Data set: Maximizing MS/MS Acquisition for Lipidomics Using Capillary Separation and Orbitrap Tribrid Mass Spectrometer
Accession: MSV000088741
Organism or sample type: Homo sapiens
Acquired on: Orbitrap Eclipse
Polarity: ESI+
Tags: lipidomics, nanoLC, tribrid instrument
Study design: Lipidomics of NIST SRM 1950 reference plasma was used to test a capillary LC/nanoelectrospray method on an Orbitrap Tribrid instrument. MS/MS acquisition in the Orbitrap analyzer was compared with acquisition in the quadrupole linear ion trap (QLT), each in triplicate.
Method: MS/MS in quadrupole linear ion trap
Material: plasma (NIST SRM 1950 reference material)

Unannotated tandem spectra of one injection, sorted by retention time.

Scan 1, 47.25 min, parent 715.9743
Peak	ProductMz	rel. int.
1	607.047	888
2	579.882	459
3	564.847	326
4	543.845	362
5	511.896	999
6	469.836	994
7	442.724	423
8	427.897	623
9	427.137	297
10	385.697	802

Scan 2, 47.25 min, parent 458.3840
Peak	ProductMz	rel. int.
1	374.210	205
2	308.338	793
3	286.331	204
4	203.138	332
5	181.030	347
6	159.991	290
7	127.087	999
8	123.152	207
9	108.948	215
10	102.076	421

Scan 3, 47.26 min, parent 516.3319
Peak	ProductMz	rel. int.
1	383.400	341
2	239.225	294
3	238.903	491
4	225.093	999
5	220.894	867
6	149.040	320
7	122.965	268
8	119.047	343
9	103.070	441
10	72.961	353

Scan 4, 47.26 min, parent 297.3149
Peak	ProductMz	rel. int.
1	282.960	184
2	228.887	220
3	227.020	999
4	225.029	409
5	82.979	154
6	81.010	369
7	73.067	235
8	69.011	251
9	57.000	440
10	54.907	532

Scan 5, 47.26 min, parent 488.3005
Peak	ProductMz	rel. int.
1	470.226	87
2	453.165	87
3	327.274	824
4	134.938	132
5	127.080	221
6	119.064	546
7	102.129	362
8	88.067	178
9	74.083	999
10	56.960	134

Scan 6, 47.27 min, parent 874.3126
Peak	ProductMz	rel. int.
1	603.790	167
2	601.540	742
3	577.820	175
4	577.360	338
5	575.659	513
6	407.950	138
7	314.344	999
8	263.201	148
9	184.073	145
10	81.021	257

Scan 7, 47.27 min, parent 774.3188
Peak	ProductMz	rel. int.
1	716.022	390
2	605.986	329
3	579.021	468
4	542.890	517
5	514.909	519
6	510.900	999
7	468.909	662
8	426.817	530
9	384.751	414
10	356.803	271

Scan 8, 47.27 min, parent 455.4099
Peak	ProductMz	rel. int.
1	437.274	233
2	371.844	178
3	357.968	254
4	231.151	999
5	110.880	175
6	102.076	393
7	101.011	222
8	88.040	273
9	86.934	184
10	71.059	226

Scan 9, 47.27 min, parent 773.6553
Peak	ProductMz	rel. int.
1	773.651	258
2	577.001	91
3	540.979	128
4	512.542	89
5	508.887	166
6	481.704	98
7	466.758	136
8	424.947	188
9	185.074	95
10	184.085	999

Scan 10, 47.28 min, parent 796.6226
Peak	ProductMz	rel. int.
1	614.286	33
2	552.446	35
3	524.912	61
4	523.695	32
5	496.338	56
6	184.999	129
7	184.083	999
8	183.777	36
9	125.022	33
10	102.081	111

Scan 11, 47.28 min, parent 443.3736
Peak	ProductMz	rel. int.
1	355.061	57
2	299.117	176
3	285.102	116
4	239.009	999
5	221.111	702
6	167.053	239
7	149.002	235
8	91.014	184
9	88.027	124
10	73.015	136

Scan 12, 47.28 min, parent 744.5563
Peak	ProductMz	rel. int.
1	726.636	32
2	622.172	45
3	621.849	37
4	603.644	190
5	539.866	113
6	512.756	66
7	497.805	42
8	413.763	39
9	184.076	999
10	86.029	51

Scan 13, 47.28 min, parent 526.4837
Peak	ProductMz	rel. int.
1	442.809	92
2	400.990	195
3	399.755	105
4	327.180	155
5	285.219	93
6	271.224	93
7	177.078	129
8	133.074	268
9	100.057	999
10	89.023	175

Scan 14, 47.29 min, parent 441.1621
Peak	ProductMz	rel. int.
1	381.217	55
2	370.707	90
3	370.366	44
4	357.200	60
5	356.693	184
6	356.213	67
7	352.268	248
8	351.902	105
9	102.111	96
10	99.098	999

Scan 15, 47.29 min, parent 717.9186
Peak	ProductMz	rel. int.
1	608.031	735
2	565.850	479
3	537.970	394
4	523.786	756
5	512.899	946
6	485.865	743
7	470.835	843
8	428.794	999
9	386.839	830
10	358.722	438

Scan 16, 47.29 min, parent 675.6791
Peak	ProductMz	rel. int.
1	552.004	999
2	524.891	473
3	509.936	485
4	482.917	301
5	468.107	345
6	467.741	274
7	425.805	512
8	383.755	522
9	369.335	994
10	184.048	254

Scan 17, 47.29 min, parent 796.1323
Peak	ProductMz	rel. int.
1	585.926	126
2	554.182	86
3	553.860	82
4	511.831	46
5	510.817	43
6	427.867	54
7	399.883	45
8	184.065	153
9	103.037	177
10	102.077	999

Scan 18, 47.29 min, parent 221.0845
Peak	ProductMz	rel. int.
1	209.073	69
2	177.121	39
3	149.053	999
4	121.052	37
5	109.110	33
6	93.030	89
7	91.045	166
8	75.061	72
9	73.064	139
10	57.012	33

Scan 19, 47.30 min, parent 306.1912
Peak	ProductMz	rel. int.
1	264.117	65
2	227.279	52
3	220.134	38
4	162.090	46
5	113.037	86
6	99.087	999
7	88.074	403
8	73.046	108
9	56.985	55
10	54.945	86

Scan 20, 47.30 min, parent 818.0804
Peak	ProductMz	rel. int.
1	757.794	206
2	553.321	190
3	552.897	427
4	510.993	228
5	483.834	180
6	414.920	179
7	356.790	237
8	184.813	209
9	184.069	999
10	124.972	208

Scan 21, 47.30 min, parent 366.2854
Peak	ProductMz	rel. int.
1	347.907	192
2	261.188	190
3	116.926	225
4	115.131	224
5	100.964	999
6	95.033	246
7	83.115	224
8	80.946	218
9	59.023	665
10	56.957	882

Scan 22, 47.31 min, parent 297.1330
Peak	ProductMz	rel. int.
1	283.079	215
2	281.083	134
3	226.972	999
4	226.139	172
5	224.931	244
6	90.999	190
7	73.078	225
8	70.978	167
9	56.977	308
10	54.892	246

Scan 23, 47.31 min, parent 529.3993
Peak	ProductMz	rel. int.
1	511.777	27
2	511.363	110
3	411.086	23
4	258.282	24
5	184.092	660
6	104.086	461
7	102.064	999

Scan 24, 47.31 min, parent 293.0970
Peak	ProductMz	rel. int.
1	275.139	101
2	237.110	64
3	196.934	115
4	148.996	135
5	123.072	893
6	101.105	999
7	70.988	59
8	58.953	84
9	56.988	155
10	54.911	62

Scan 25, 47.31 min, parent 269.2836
Peak	ProductMz	rel. int.
1	134.990	39
2	99.059	999
3	95.071	38
4	85.037	37
5	83.072	68
6	81.091	61
7	71.039	45
8	68.980	58
9	56.963	94
10	54.935	306

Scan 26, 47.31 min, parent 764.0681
Peak	ProductMz	rel. int.
1	628.882	42
2	620.958	203
3	591.136	46
4	499.032	52
5	469.679	40
6	454.769	42
7	400.704	44
8	102.976	41
9	102.120	999
10	87.983	337

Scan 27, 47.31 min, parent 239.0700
Peak	ProductMz	rel. int.
1	221.062	999
2	123.115	226
3	104.972	427
4	102.116	422
5	94.995	213
6	91.022	628
7	89.073	437
8	73.018	393
9	69.061	197
10	56.902	393

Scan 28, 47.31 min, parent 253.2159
Peak	ProductMz	rel. int.
1	228.885	433
2	197.107	999
3	179.131	297
4	150.902	208
5	140.969	562
6	123.121	246
7	99.003	702
8	94.972	213
9	68.948	259
10	56.975	649

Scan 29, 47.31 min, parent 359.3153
Peak	ProductMz	rel. int.
1	341.262	75
2	270.084	192
3	177.004	60
4	100.012	397
5	99.025	999
6	96.971	78
7	95.030	115
8	72.963	59
9	71.038	133
10	55.024	83

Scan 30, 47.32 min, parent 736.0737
Peak	ProductMz	rel. int.
1	618.935	216
2	552.123	321
3	524.989	185
4	483.948	118
5	468.674	146
6	467.824	234
7	442.696	116
8	425.658	115
9	391.695	121
10	102.138	999

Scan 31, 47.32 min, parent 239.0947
Peak	ProductMz	rel. int.
1	222.091	999
2	198.048	181
3	109.969	183
4	102.995	180
5	97.043	203
6	91.081	227
7	73.994	289
8	73.000	353
9	57.035	180
10	44.927	232

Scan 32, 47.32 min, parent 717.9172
Peak	ProductMz	rel. int.
1	609.000	733
2	553.904	627
3	524.787	640
4	513.784	659
5	471.873	647
6	428.845	825
7	400.832	575
8	387.727	590
9	384.811	645
10	184.073	999

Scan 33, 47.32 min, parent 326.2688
Peak	ProductMz	rel. int.
1	284.164	116
2	241.974	999
3	183.098	62
4	120.981	94
5	116.977	58
6	89.000	84
7	84.953	61
8	71.023	92
9	58.962	395
10	57.012	142

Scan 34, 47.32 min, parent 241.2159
Peak	ProductMz	rel. int.
1	223.114	435
2	185.119	523
3	121.082	433
4	109.101	448
5	104.958	395
6	93.028	423
7	83.034	874
8	69.021	888
9	57.020	999
10	54.908	597

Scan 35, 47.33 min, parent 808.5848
Peak	ProductMz	rel. int.
1	749.562	45
2	625.525	141
3	603.532	43
4	184.918	29
5	184.026	999
6	146.883	46
7	86.072	65

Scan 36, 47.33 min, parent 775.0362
Peak	ProductMz	rel. int.
1	714.947	203
2	605.050	203
3	577.990	259
4	541.897	315
5	513.889	221
6	509.920	382
7	467.852	230
8	425.798	237
9	315.270	999
10	314.299	552

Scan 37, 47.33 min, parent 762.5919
Peak	ProductMz	rel. int.
1	186.061	121
2	185.097	256
3	184.074	999
4	85.959	34

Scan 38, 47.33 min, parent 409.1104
Peak	ProductMz	rel. int.
1	391.244	679
2	382.416	667
3	356.730	995
4	352.707	648
5	271.320	362
6	270.993	458
7	229.035	999
8	111.133	513
9	109.139	414
10	70.967	491

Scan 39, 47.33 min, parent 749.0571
Peak	ProductMz	rel. int.
1	619.834	113
2	603.568	64
3	584.027	62
4	513.536	65
5	441.849	104
6	348.660	74
7	159.122	69
8	102.132	133
9	100.049	65
10	88.117	999

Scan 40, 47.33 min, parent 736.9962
Peak	ProductMz	rel. int.
1	658.861	540
2	619.869	531
3	552.962	623
4	511.045	512
5	510.684	301
6	468.810	411
7	426.752	456
8	384.734	660
9	102.142	999
10	88.092	494

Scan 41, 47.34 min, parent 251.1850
Peak	ProductMz	rel. int.
1	235.101	999
2	234.070	386
3	206.155	159
4	195.992	514
5	149.910	250
6	149.008	149
7	102.055	968
8	101.110	317
9	59.972	411
10	59.019	671

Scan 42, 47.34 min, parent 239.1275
Peak	ProductMz	rel. int.
1	221.161	999
2	132.988	162
3	123.020	164
4	108.885	134
5	105.023	522
6	102.118	506
7	91.035	640
8	89.029	361
9	72.993	570
10	56.957	447

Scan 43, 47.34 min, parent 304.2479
Peak	ProductMz	rel. int.
1	199.249	51
2	113.099	172
3	111.074	999
4	99.072	87
5	95.000	25
6	83.074	33
7	81.061	41
8	70.961	23
9	69.008	466
10	56.946	44

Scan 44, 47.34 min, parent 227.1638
Peak	ProductMz	rel. int.
1	120.916	21
2	107.055	21
3	100.126	37
4	97.049	22
5	83.095	447
6	81.096	26
7	72.911	160
8	69.088	27
9	56.977	28
10	55.007	999

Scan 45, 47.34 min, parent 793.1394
Peak	ProductMz	rel. int.
1	589.731	334
2	567.662	422
3	550.398	513
4	525.870	367
5	524.682	300
6	522.896	498
7	474.970	297
8	466.067	385
9	316.334	504
10	184.086	999

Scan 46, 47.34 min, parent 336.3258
Peak	ProductMz	rel. int.
1	319.351	999
2	301.359	503
3	170.970	641
4	149.068	645
5	102.020	805
6	88.116	919
7	85.058	575
8	81.035	793
9	69.013	600
10	56.965	749

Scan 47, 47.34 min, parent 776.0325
Peak	ProductMz	rel. int.
1	715.994	498
2	606.027	394
3	578.814	476
4	542.935	541
5	514.901	453
6	510.839	999
7	468.856	694
8	426.745	603
9	384.793	563
10	356.723	307

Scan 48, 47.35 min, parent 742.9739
Peak	ProductMz	rel. int.
1	619.703	999
2	577.855	200
3	537.930	683
4	524.844	215
5	510.952	669
6	495.954	467
7	468.899	277
8	453.762	393
9	426.674	291
10	411.757	513

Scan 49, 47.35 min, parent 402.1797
Peak	ProductMz	rel. int.
1	300.041	467
2	296.159	784
3	240.094	513
4	239.061	420
5	226.041	870
6	225.023	550
7	220.982	281
8	171.101	310
9	100.045	455
10	99.070	999

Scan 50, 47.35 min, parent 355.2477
Peak	ProductMz	rel. int.
1	285.021	999
2	268.968	177
3	267.127	104
4	249.138	170
5	221.083	66
6	165.061	59
7	147.175	65
8	97.014	53
9	90.988	606
10	72.992	624

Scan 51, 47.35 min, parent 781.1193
Peak	ProductMz	rel. int.
1	584.230	165
2	583.928	202
3	576.534	119
4	552.066	350
5	551.763	234
6	524.841	288
7	509.872	150
8	184.105	222
9	146.972	129
10	88.059	999

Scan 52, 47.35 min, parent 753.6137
Peak	ProductMz	rel. int.
1	570.550	46
2	550.942	29
3	186.056	89
4	185.056	248
5	184.019	999
6	86.025	37

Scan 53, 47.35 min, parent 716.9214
Peak	ProductMz	rel. int.
1	607.004	479
2	580.137	357
3	579.780	512
4	565.911	297
5	565.049	374
6	522.770	313
7	511.994	999
8	469.886	616
9	442.817	288
10	427.709	668

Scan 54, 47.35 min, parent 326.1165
Peak	ProductMz	rel. int.
1	309.100	69
2	284.098	100
3	241.965	999
4	182.989	85
5	121.144	143
6	117.019	77
7	88.096	78
8	71.006	108
9	58.964	295
10	56.974	119

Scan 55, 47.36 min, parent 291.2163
Peak	ProductMz	rel. int.
1	273.067	171
2	197.146	408
3	135.076	113
4	123.064	99
5	121.064	999
6	104.932	232
7	100.911	107
8	68.972	140
9	59.007	210
10	56.906	492

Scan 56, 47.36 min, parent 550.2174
Peak	ProductMz	rel. int.
1	510.981	117
2	468.918	303
3	427.071	272
4	426.697	323
5	384.782	999
6	356.666	277
7	241.033	52
8	240.063	58
9	223.096	57
10	222.075	53

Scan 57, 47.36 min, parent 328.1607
Peak	ProductMz	rel. int.
1	252.075	69
2	239.070	999
3	234.094	91
4	232.953	91
5	229.101	89
6	224.945	406
7	221.052	839
8	102.028	68
9	98.990	176
10	95.082	75

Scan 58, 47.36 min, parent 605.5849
Peak	ProductMz	rel. int.
1	570.612	625
2	346.329	999
3	299.152	494
4	267.213	191
5	123.161	177
6	95.084	358
7	83.013	175
8	81.031	258
9	71.099	182
10	69.029	213

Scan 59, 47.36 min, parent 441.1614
Peak	ProductMz	rel. int.
1	399.813	139
2	371.976	184
3	357.704	315
4	353.066	258
5	117.060	145
6	100.021	235
7	99.054	614
8	88.027	999
9	59.928	163
10	58.936	442

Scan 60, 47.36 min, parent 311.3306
Peak	ProductMz	rel. int.
1	238.994	999
2	238.301	80
3	226.995	65
4	224.984	451
5	221.129	818
6	91.021	174
7	83.008	53
8	72.968	256
9	69.039	66
10	56.942	91

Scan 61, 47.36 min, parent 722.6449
Peak	ProductMz	rel. int.
1	704.720	118
2	686.857	127
3	598.548	205
4	596.229	122
5	495.122	146
6	183.975	296
7	146.971	104
8	88.109	243
9	80.966	141
10	74.002	999

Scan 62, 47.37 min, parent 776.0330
Peak	ProductMz	rel. int.
1	717.957	679
2	607.969	516
3	581.178	370
4	544.757	533
5	516.856	606
6	512.847	999
7	471.031	398
8	470.685	291
9	428.744	363
10	386.716	283

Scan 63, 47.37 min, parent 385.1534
Peak	ProductMz	rel. int.
1	358.746	491
2	300.972	295
3	298.157	273
4	240.896	282
5	239.081	286
6	226.975	999
7	226.043	308
8	225.002	429
9	223.020	290
10	221.092	274

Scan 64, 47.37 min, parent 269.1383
Peak	ProductMz	rel. int.
1	227.965	42
2	158.135	71
3	100.016	562
4	99.023	999
5	97.063	44
6	83.089	69
7	81.016	39
8	70.969	73
9	56.934	130
10	55.938	54

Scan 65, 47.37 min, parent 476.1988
Peak	ProductMz	rel. int.
1	372.072	523
2	297.122	500
3	241.027	429
4	239.948	384
5	239.024	356
6	228.006	416
7	227.052	332
8	223.025	433
9	142.094	999
10	88.123	657

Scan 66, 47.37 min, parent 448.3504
Peak	ProductMz	rel. int.
1	362.205	109
2	361.872	384
3	361.069	136
4	344.099	104
5	149.989	362
6	149.027	999
7	85.077	211
8	72.963	105
9	70.964	107
10	56.947	116

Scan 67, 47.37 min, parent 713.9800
Peak	ProductMz	rel. int.
1	603.968	662
2	576.898	671
3	540.833	733
4	508.985	999
5	481.986	364
6	466.856	443
7	439.660	380
8	424.792	509
9	397.655	364
10	382.975	469

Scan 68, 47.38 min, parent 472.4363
Peak	ProductMz	rel. int.
1	402.949	114
2	384.787	125
3	361.063	136
4	233.984	129
5	231.185	87
6	216.096	107
7	166.852	87
8	109.096	121
9	102.130	999
10	88.083	551

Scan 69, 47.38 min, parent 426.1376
Peak	ProductMz	rel. int.
1	384.030	115
2	383.248	65
3	356.264	216
4	355.732	999
5	349.199	63
6	271.041	286
7	229.008	495
8	101.995	60
9	101.067	227
10	59.058	86

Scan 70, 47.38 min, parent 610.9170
Peak	ProductMz	rel. int.
1	511.046	191
2	427.029	147
3	356.077	999
4	355.040	574
5	300.016	124
6	286.002	144
7	240.052	132
8	239.136	219
9	221.178	124
10	72.961	139

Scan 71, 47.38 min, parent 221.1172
Peak	ProductMz	rel. int.
1	208.044	89
2	204.033	83
3	179.998	90
4	166.025	72
5	162.044	71
6	92.027	402
7	91.100	929
8	86.961	110
9	74.054	564
10	72.996	999

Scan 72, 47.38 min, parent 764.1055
Peak	ProductMz	rel. int.
1	622.986	144
2	621.034	483
3	525.926	175
4	511.993	206
5	511.064	216
6	496.781	191
7	455.032	179
8	195.093	155
9	183.966	147
10	88.096	999

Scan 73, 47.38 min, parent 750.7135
Peak	ProductMz	rel. int.
1	626.571	999
2	622.583	502
3	551.175	724
4	390.276	635
5	387.405	604
6	386.804	395
7	382.868	519
8	361.268	708
9	88.940	703
10	81.070	425

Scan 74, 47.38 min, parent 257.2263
Peak	ProductMz	rel. int.
1	211.119	370
2	197.060	319
3	142.113	440
4	97.027	289
5	95.091	300
6	81.072	324
7	70.923	317
8	68.922	329
9	57.076	999
10	55.002	301

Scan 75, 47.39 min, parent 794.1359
Peak	ProductMz	rel. int.
1	583.078	96
2	551.333	61
3	550.917	121
4	523.946	84
5	480.045	45
6	424.754	45
7	382.692	33
8	184.147	302
9	149.098	36
10	102.122	999

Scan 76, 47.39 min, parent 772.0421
Peak	ProductMz	rel. int.
1	712.258	244
2	464.991	243
3	368.943	510
4	299.100	853
5	295.047	346
6	239.037	977
7	225.004	999
8	221.283	788
9	220.943	254
10	166.974	346

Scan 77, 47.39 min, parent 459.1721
Peak	ProductMz	rel. int.
1	383.276	545
2	300.102	999
3	299.006	410
4	240.200	518
5	239.114	863
6	224.833	426
7	168.012	441
8	166.942	755
9	159.021	577
10	148.963	736

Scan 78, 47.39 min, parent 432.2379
Peak	ProductMz	rel. int.
1	414.286	84
2	397.316	67
3	362.007	89
4	361.252	66
5	360.915	80
6	159.059	63
7	135.150	359
8	119.078	999
9	102.111	118
10	99.005	140

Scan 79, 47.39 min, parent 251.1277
Peak	ProductMz	rel. int.
1	233.106	110
2	191.036	42
3	152.980	88
4	148.989	212
5	120.080	84
6	117.025	43
7	98.996	196
8	94.985	111
9	58.995	999
10	56.941	107

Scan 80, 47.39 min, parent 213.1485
Peak	ProductMz	rel. int.
1	185.190	155
2	171.089	218
3	141.144	517
4	126.051	284
5	111.009	242
6	99.047	605
7	95.077	176
8	69.020	999
9	56.940	482
10	54.920	473

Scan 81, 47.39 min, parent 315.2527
Peak	ProductMz	rel. int.
1	216.057	999
2	204.083	632
3	140.065	331
4	139.170	431
5	123.094	352
6	102.087	433
7	80.974	365
8	71.026	334
9	57.031	668
10	54.934	515

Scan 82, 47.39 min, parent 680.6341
Peak	ProductMz	rel. int.
1	663.552	595
2	662.450	285
3	607.340	790
4	557.269	238
5	556.844	680
6	551.301	999
7	514.779	184
8	495.385	468
9	388.722	207
10	383.394	174

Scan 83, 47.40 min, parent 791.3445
Peak	ProductMz	rel. int.
1	775.388	168
2	547.601	78
3	461.062	44
4	315.290	489
5	314.364	136
6	264.318	47
7	219.071	49
8	184.013	999
9	130.032	44
10	102.095	198

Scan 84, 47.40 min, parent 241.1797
Peak	ProductMz	rel. int.
1	223.090	442
2	185.120	369
3	109.123	461
4	105.046	452
5	97.035	543
6	83.028	702
7	81.091	373
8	68.993	999
9	56.993	987
10	54.995	918

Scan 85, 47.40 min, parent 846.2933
Peak	ProductMz	rel. int.
1	663.495	226
2	369.202	364
3	356.872	248
4	298.935	724
5	294.973	609
6	239.083	999
7	225.010	788
8	221.141	910
9	111.121	226
10	73.002	332

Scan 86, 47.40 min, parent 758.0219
Peak	ProductMz	rel. int.
1	510.887	78
2	428.941	76
3	415.026	150
4	359.291	85
5	358.954	161
6	355.038	174
7	299.018	468
8	239.108	86
9	225.059	92
10	184.007	999

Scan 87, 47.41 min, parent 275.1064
Peak	ProductMz	rel. int.
1	257.252	317
2	197.048	416
3	163.077	139
4	148.980	263
5	123.077	276
6	109.093	196
7	104.984	999
8	95.124	176
9	70.932	194
10	57.038	242

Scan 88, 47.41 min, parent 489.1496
Peak	ProductMz	rel. int.
1	419.097	279
2	418.793	205
3	411.050	849
4	148.968	163
5	123.052	923
6	105.114	999
7	102.134	191
8	90.998	195
9	74.041	596
10	72.957	156

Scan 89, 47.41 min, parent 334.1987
Peak	ProductMz	rel. int.
1	275.154	152
2	191.173	146
3	149.055	999
4	121.122	312
5	109.079	215
6	102.051	245
7	88.109	512
8	85.021	187
9	71.032	234
10	57.031	269

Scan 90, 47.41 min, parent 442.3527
Peak	ProductMz	rel. int.
1	382.134	159
2	372.442	305
3	353.328	243
4	352.946	253
5	117.000	172
6	102.081	761
7	100.049	398
8	99.034	999
9	59.957	477
10	58.985	632

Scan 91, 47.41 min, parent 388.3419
Peak	ProductMz	rel. int.
1	355.020	105
2	284.964	77
3	227.104	77
4	147.066	519
5	128.958	999
6	111.056	560
7	101.005	266
8	91.072	118
9	70.994	228
10	56.945	142

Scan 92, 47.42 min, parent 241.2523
Peak	ProductMz	rel. int.
1	223.092	946
2	213.036	374
3	181.190	436
4	114.112	488
5	105.021	571
6	97.118	487
7	80.944	417
8	68.983	884
9	56.929	999
10	55.027	572

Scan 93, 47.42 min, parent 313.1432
Peak	ProductMz	rel. int.
1	226.151	999
2	203.078	963
3	149.033	546
4	139.066	865
5	121.084	643
6	92.077	481
7	91.053	689
8	81.023	412
9	56.980	546
10	54.947	799

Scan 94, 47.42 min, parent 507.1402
Peak	ProductMz	rel. int.
1	452.241	101
2	423.720	423
3	419.128	108
4	381.857	999
5	381.435	139
6	354.233	169
7	123.928	90
8	122.923	901
9	88.097	260
10	74.077	94

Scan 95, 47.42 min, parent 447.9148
Peak	ProductMz	rel. int.
1	362.267	424
2	361.893	644
3	361.056	273
4	320.958	603
5	210.838	239
6	208.980	679
7	149.978	260
8	148.955	358
9	98.960	999
10	73.010	249

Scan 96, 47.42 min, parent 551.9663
Peak	ProductMz	rel. int.
1	509.932	207
2	467.898	416
3	425.865	706
4	383.738	999
5	371.078	149
6	355.798	318
7	241.110	227
8	239.096	418
9	225.092	149
10	221.085	204

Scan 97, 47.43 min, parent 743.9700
Peak	ProductMz	rel. int.
1	620.843	999
2	538.892	825
3	525.730	202
4	511.778	690
5	496.910	538
6	469.826	270
7	454.730	307
8	427.796	188
9	412.701	467
10	384.820	178

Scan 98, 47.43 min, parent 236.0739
Peak	ProductMz	rel. int.
1	218.986	999
2	180.170	560
3	179.060	186
4	140.948	631
5	135.093	153
6	104.008	130
7	101.941	213
8	95.055	572
9	57.988	148
10	56.993	856

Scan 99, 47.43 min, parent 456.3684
Peak	ProductMz	rel. int.
1	238.898	47
2	232.133	81
3	231.151	58
4	215.067	53
5	167.137	46
6	129.086	47
7	102.056	999
8	88.081	160
9	85.048	61
10	74.028	164

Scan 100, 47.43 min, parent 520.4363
Peak	ProductMz	rel. int.
1	502.241	58
2	460.119	37
3	383.371	57
4	299.970	61
5	298.832	60
6	224.060	46
7	184.018	536
8	123.145	46
9	102.087	999
10	73.963	46

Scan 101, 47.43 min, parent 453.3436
Peak	ProductMz	rel. int.
1	435.862	122
2	435.340	999
3	336.198	208
4	326.182	77
5	229.285	65
6	226.184	188
7	210.156	303
8	209.143	343
9	102.110	366
10	100.101	85

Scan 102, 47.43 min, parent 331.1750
Peak	ProductMz	rel. int.
1	271.023	319
2	229.015	314
3	175.009	61
4	149.165	84
5	117.134	63
6	99.026	999
7	91.068	119
8	82.997	82
9	81.108	61
10	57.019	160

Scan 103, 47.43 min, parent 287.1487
Peak	ProductMz	rel. int.
1	269.162	325
2	227.255	198
3	175.118	330
4	147.126	255
5	123.063	203
6	98.969	999
7	97.122	228
8	69.021	621
9	56.989	260
10	54.951	360

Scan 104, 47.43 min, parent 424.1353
Peak	ProductMz	rel. int.
1	389.235	85
2	355.674	74
3	354.108	160
4	353.735	267
5	351.271	65
6	239.104	117
7	101.924	60
8	98.967	999
9	88.098	73
10	56.962	65

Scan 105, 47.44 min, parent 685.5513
Peak	ProductMz	rel. int.
1	570.588	999
2	554.466	77
3	429.972	146
4	429.175	160
5	359.991	156
6	359.006	321
7	356.065	150
8	354.924	163
9	238.831	71
10	154.978	67

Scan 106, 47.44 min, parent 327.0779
Peak	ProductMz	rel. int.
1	243.845	38
2	239.004	999
3	233.887	88
4	224.938	270
5	221.129	632
6	98.969	160
7	90.993	57
8	89.997	47
9	68.894	42
10	56.940	99

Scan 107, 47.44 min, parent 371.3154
Peak	ProductMz	rel. int.
1	359.848	416
2	357.131	414
3	355.121	620
4	301.157	232
5	286.976	796
6	270.880	231
7	129.017	302
8	111.015	266
9	90.989	847
10	72.957	999

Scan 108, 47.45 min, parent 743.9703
Peak	ProductMz	rel. int.
1	621.921	999
2	539.912	852
3	526.800	243
4	512.804	475
5	497.903	482
6	496.849	245
7	470.742	329
8	455.848	379
9	413.659	233
10	184.040	399

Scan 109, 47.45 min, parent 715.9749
Peak	ProductMz	rel. int.
1	606.046	434
2	578.930	650
3	542.964	433
4	510.939	999
5	468.868	779
6	441.692	335
7	426.978	327
8	399.717	241
9	384.777	795
10	356.724	397

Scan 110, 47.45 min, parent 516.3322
Peak	ProductMz	rel. int.
1	499.114	150
2	498.263	227
3	485.403	139
4	355.193	452
5	127.049	237
6	119.008	567
7	90.041	176
8	88.107	999
9	85.034	260
10	74.054	210

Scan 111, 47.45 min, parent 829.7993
Peak	ProductMz	rel. int.
1	812.118	45
2	646.455	58
3	571.079	46
4	570.594	999
5	523.560	317
6	299.239	41
7	225.138	89
8	184.084	173
9	149.170	41
10	70.964	55

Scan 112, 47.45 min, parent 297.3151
Peak	ProductMz	rel. int.
1	229.055	194
2	226.998	999
3	226.024	224
4	224.946	388
5	91.044	291
6	83.076	240
7	72.970	239
8	69.021	266
9	57.006	338
10	54.982	545

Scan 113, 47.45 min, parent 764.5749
Peak	ProductMz	rel. int.
1	666.574	322
2	624.916	234
3	608.352	201
4	593.686	378
5	550.861	283
6	523.811	270
7	495.752	496
8	309.252	375
9	284.975	332
10	103.136	999

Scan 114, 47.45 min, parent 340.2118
Peak	ProductMz	rel. int.
1	267.290	287
2	249.088	464
3	227.120	237
4	210.231	292
5	165.103	258
6	149.114	291
7	123.146	256
8	100.105	351
9	97.015	241
10	56.919	999

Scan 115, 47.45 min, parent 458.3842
Peak	ProductMz	rel. int.
1	308.262	635
2	203.084	485
3	198.927	147
4	180.972	159
5	153.097	160
6	127.089	999
7	102.098	406
8	88.101	868
9	74.076	153
10	70.975	177

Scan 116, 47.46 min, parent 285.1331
Peak	ProductMz	rel. int.
1	268.946	955
2	267.050	332
3	144.057	807
4	143.147	793
5	142.168	329
6	99.100	999
7	88.092	461
8	71.003	614
9	62.893	399
10	56.920	758

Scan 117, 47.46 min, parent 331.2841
Peak	ProductMz	rel. int.
1	257.206	140
2	177.123	128
3	149.033	177
4	109.042	124
5	98.950	999
6	95.046	128
7	91.113	121
8	85.103	219
9	81.090	163
10	56.986	117

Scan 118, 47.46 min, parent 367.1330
Peak	ProductMz	rel. int.
1	353.776	125
2	350.120	58
3	308.121	75
4	198.109	380
5	197.012	370
6	102.109	69
7	101.069	999
8	88.032	63
9	58.999	115
10	57.019	62
